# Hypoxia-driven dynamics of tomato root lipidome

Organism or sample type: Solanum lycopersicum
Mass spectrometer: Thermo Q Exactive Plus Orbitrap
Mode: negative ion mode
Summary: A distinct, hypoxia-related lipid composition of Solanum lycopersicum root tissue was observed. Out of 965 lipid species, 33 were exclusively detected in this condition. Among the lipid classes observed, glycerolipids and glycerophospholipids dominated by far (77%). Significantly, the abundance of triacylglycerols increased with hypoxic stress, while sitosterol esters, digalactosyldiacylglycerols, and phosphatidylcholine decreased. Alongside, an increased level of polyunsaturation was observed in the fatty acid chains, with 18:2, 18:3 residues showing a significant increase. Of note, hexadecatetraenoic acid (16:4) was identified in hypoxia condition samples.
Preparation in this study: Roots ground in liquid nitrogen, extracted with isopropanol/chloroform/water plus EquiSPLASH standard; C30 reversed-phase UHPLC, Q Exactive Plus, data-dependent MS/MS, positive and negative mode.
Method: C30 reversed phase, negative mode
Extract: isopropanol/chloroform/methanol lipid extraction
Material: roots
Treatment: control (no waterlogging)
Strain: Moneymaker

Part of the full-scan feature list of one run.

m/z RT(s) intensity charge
314.0973 1727 1.2e5 -
369.1938 1727 5.5e4 -
248.9716 1729 8.3e4 -
194.8776 1729 7.4e4 -
248.8339 1729 6.9e4 -
249.0897 1729 6.7e4 -
294.9504 1730 2.2e5 -
287.8663 1732 3.8e5 -
248.9737 1732 9.3e4 -
384.9355 1734 5.2e5 -
289.8664 1734 2.4e5 -
112.9458 1734 2.1e5 -
781.7448 1734 1.7e5 -
212.8454 1734 8.2e4 -
284.8672 1735 3.6e5 -
112.9803 1735 2.4e5 -
147.0652 1735 5.8e4 -
520.9102 1737 8.0e4 -
316.9476 1742 7.3e4 -
190.8796 1742 5.7e4 -
355.0738 1743 6.9e4 -
264.9346 1748 2.3e5 -
170.9434 1748 2.0e5 -
146.9649 1748 1.9e5 -
261.1345 1748 1.1e5 -
129.9745 1748 8.7e4 -
249.0863 1748 6.4e4 -
144.0267 1750 1.6e5 -
250.9647 1750 1.4e5 -
248.9468 1750 9.7e4 -
255.8762 1750 8.6e4 -
127.0364 1750 7.7e4 -
172.9404 1750 6.7e4 -
272.0196 1750 6.0e4 -
112.9802 1751 2.4e5 -
258.8758 1751 1.3e5 -
146.9223 1753 7.5e4 -
196.8539 1755 8.4e4 -
254.8755 1755 5.6e4 -
112.9976 1756 8.6e4 -
